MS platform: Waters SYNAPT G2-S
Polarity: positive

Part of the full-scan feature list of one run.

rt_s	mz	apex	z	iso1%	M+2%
1296	813.5974	7.1e2	-	-	-
1296	313.3202	6.9e2	-	-	-
1296	543.1305	6.7e2	-	-	-
1296	845.6669	6.7e2	-	-	-
1296	221.1141	6.6e2	-	-	-
1296	320.2965	5.9e2	-	-	-
1296	839.6349	5.6e2	-	-	-
1296	144.9279	5.5e2	-	-	-
1296	577.5191	4.7e2	-	-	-
1296	699.4049	4.4e2	-	-	-
1296	270.3160	4.3e2	-	-	-
1300	673.3445	8.2e2	-	-	-
1300	547.3611	8.2e2	-	-	-
1300	816.6513	7.8e2	-	-	-
1300	811.5903	7.5e2	-	-	-
1300	326.9649	6.0e2	-	-	-
1300	329.1933	5.4e2	-	-	-
1300	749.5221	5.0e2	-	-	-
1300	335.3412	4.7e2	-	-	-
1300	437.2042	4.2e2	-	-	-
1300	539.1591	3.8e2	-	-	-
1303	413.2660	9.9e2	-	-	-
1303	409.2861	8.8e2	-	-	-
1303	817.6443	7.0e2	-	-	-
1303	685.4413	6.1e2	-	-	-
1303	549.4854	5.4e2	-	-	-
1303	260.7600	5.2e2	-	-	-
1303	459.2794	5.1e2	-	-	-
1303	116.8914	4.9e2	-	-	-
1308	781.1404	1.8e3	-	-	-
1308	237.1619	6.8e2	-	-	-
1308	717.3606	6.7e2	-	-	-
1308	702.4016	5.4e2	-	-	-
1308	238.1801	5.4e2	-	-	-
1308	297.2166	4.9e2	-	-	-
1308	485.3553	4.8e2	-	-	-
1308	747.5462	3.8e2	-	-	-
1312	366.1600	9.1e2	-	-	-
1312	836.2490	8.9e2	-	-	-
1312	409.2742	8.6e2	-	-	-
1312	745.5472	8.4e2	-	-	-
1312	322.7132	7.5e2	-	-	-
1312	732.5414	6.8e2	-	-	-
1312	761.3945	5.7e2	-	-	-
1312	315.1769	5.4e2	-	-	-
1312	751.5638	5.1e2	-	-	-
1312	782.1599	4.3e2	-	-	-
1316	801.6357	9.5e2	-	-	-
1316	465.3445	7.4e2	-	-	-
1316	832.6924	7.1e2	-	-	-
1316	405.2226	6.5e2	-	-	-
1316	367.1581	5.2e2	-	-	-
1316	796.7372	4.7e2	-	-	-
1316	672.5233	4.2e2	-	-	-
1316	184.1696	3.9e2	-	-	-
1320	706.1207	1.0e3	-	-	-
1320	665.4555	8.4e2	-	-	-
1320	830.6774	4.5e2	-	-	-
1320	804.6067	4.4e2	-	-	-
1320	520.1364	4.4e2	-	-	-
1320	489.0560	4.1e2	-	-	-
1320	379.1924	3.9e2	-	-	-
1325	349.1887	8.0e2	-	-	-
1325	753.4778	6.8e2	-	-	-
1325	110.0715	5.9e2	-	-	-
1325	835.5906	5.8e2	-	-	-
1325	299.1602	5.5e2	-	-	-
1325	833.6714	5.2e2	-	-	-
1325	452.6064	5.1e2	-	-	-
1325	427.3890	5.1e2	-	-	-
1325	411.1797	5.0e2	-	-	-
1328	706.1397	9.4e2	-	-	-
1328	362.3687	9.0e2	-	-	-
1328	356.0668	8.3e2	-	-	-
1328	382.2580	8.1e2	-	-	-
1328	805.4178	7.1e2	-	-	-
1328	603.5218	5.5e2	-	-	-
1328	732.1348	5.1e2	-	-	-
1328	705.5068	4.6e2	-	-	-
1332	701.3998	1.7e3	-	-	-
1332	585.2943	8.7e2	-	-	-
1332	763.2167	8.3e2	-	-	-
1332	816.6252	7.0e2	1	61	-
1332	693.4535	7.0e2	-	-	-
1332	441.2965	6.4e2	-	-	-
1332	277.1900	6.2e2	-	-	-
1332	547.3289	5.6e2	-	-	-
1332	843.6969	5.2e2	-	-	-
1337	707.1350	2.0e3	-	-	-
1337	629.3116	1.2e3	-	-	-
1337	459.2713	6.9e2	-	-	-
1337	762.5670	5.9e2	-	-	-
1337	503.3034	5.4e2	-	-	-
1337	763.2025	5.1e2	-	-	-
1337	785.5879	4.8e2	-	-	-
1337	658.5056	4.7e2	-	-	-
1340	347.3128	7.7e2	-	-	-
1340	665.4418	6.2e2	-	-	-
1340	753.2343	6.1e2	-	-	-
1340	685.4290	6.1e2	-	-	-
1340	828.6475	5.5e2	-	-	-
1340	146.1662	4.5e2	-	-	-
1345	702.4120	9.9e2	-	-	-
1345	605.4031	9.0e2	-	-	-
1345	679.4352	8.5e2	-	-	-
1345	773.5798	7.0e2	-	-	-
1345	745.5381	6.9e2	-	-	-
1345	723.5226	6.7e2	-	-	-
1345	271.1508	6.5e2	-	-	-
1345	709.4438	6.4e2	-	-	-
1345	731.5241	6.2e2	-	-	-
1345	720.5210	6.0e2	-	-	-
1345	349.3267	5.2e2	-	-	-
1345	351.1394	5.2e2	-	-	-
1345	416.0364	4.6e2	-	-	-
1349	789.6264	1.1e3	-	-	-
1349	815.6591	9.1e2	-	-	-
1349	782.1586	7.9e2	1	60	-
1349	519.1341	7.7e2	-	-	-
1349	839.6135	6.3e2	-	-	-
1349	240.9871	6.2e2	-	-	-
1349	343.0714	5.2e2	-	-	-
1349	335.3400	4.9e2	-	-	-
1349	799.6113	4.9e2	-	-	-
1349	283.0492	4.4e2	-	-	-
1349	773.6000	4.3e2	-	-	-
1354	829.6630	1.7e3	-	-	-
1354	811.5968	9.0e2	-	-	-
1354	640.5890	8.6e2	-	-	-
1354	814.6331	8.4e2	-	-	-
1354	454.2121	6.9e2	-	-	-
1354	341.3549	6.5e2	-	-	-
1354	125.0263	6.4e2	-	-	-
1354	843.6480	6.3e2	-	-	-
1354	371.1020	6.2e2	-	-	-
1354	340.3931	6.2e2	-	-	-
1354	570.5974	5.8e2	-	-	-
1354	691.4886	5.0e2	-	-	-
1354	201.9346	5.0e2	-	-	-
1354	457.2993	4.3e2	-	-	-
1357	832.6806	9.7e2	-	-	-
1357	717.3635	7.5e2	-	-	-
1357	839.6370	6.6e2	-	-	-
1357	334.6927	6.0e2	-	-	-
1357	439.1990	5.8e2	-	-	-
1357	665.4670	4.7e2	-	-	-
1361	613.1883	2.0e3	-	-	-
1361	844.6859	1.3e3	-	-	-
1361	689.2043	8.0e2	-	-	-
1361	401.2669	7.7e2	-	-	-
1361	847.6984	7.6e2	-	-	-
1361	830.6552	7.2e2	-	-	-
1361	760.5773	6.8e2	-	-	-
1361	266.1945	6.1e2	-	-	-
1361	405.2225	5.6e2	-	-	-
1361	367.1575	5.2e2	-	-	-
1361	175.1452	5.2e2	-	-	-
1361	299.1611	5.1e2	-	-	-
1361	411.1846	4.5e2	-	-	-
1361	101.9503	3.8e2	-	-	-
1361	771.5609	3.6e2	-	-	-
1366	787.6019	1.2e3	-	-	-
1366	120.1025	7.2e2	-	-	-
1366	621.4064	6.1e2	-	-	-
1366	290.2077	5.6e2	-	-	-
1366	437.2354	5.4e2	-	-	-
1366	689.4818	4.2e2	-	-	-
1369	368.4297	1.3e3	-	-	-
1369	621.3952	1.1e3	-	-	-
1369	803.6323	8.6e2	-	-	-
1369	401.2648	8.3e2	-	-	-
1369	759.5643	7.4e2	-	-	-
1369	357.2396	7.3e2	-	-	-
1369	607.3971	7.3e2	-	-	-
1369	737.4719	6.4e2	-	-	-
1369	278.9531	6.0e2	-	-	-
1369	135.1204	5.4e2	-	-	-
1369	720.5142	4.9e2	-	-	-
1369	810.7469	4.7e2	-	-	-
1369	774.5930	4.3e2	-	-	-
1374	707.1267	1.8e3	-	-	-
1374	629.3167	1.3e3	-	-	-
1374	846.6936	1.2e3	-	-	-
1374	702.4164	1.0e3	-	-	-
1374	706.4968	8.6e2	-	-	-
1374	832.6682	7.3e2	1	69	-
1374	564.3602	6.8e2	-	-	-
1374	777.5787	6.4e2	-	-	-
1374	459.3076	6.1e2	-	-	-
1374	733.5368	5.8e2	-	-	-
1374	332.2117	5.2e2	-	-	-
1374	437.2027	5.1e2	-	-	-
1374	748.5449	5.0e2	-	-	-
1374	410.2839	4.9e2	-	-	-
1374	430.2430	4.6e2	-	-	-
1374	294.9288	4.2e2	-	-	-
1374	104.1074	3.8e2	-	-	-
1378	803.6547	1.3e3	-	-	-
1378	457.2697	7.8e2	-	-	-
1378	761.5624	7.5e2	-	-	-
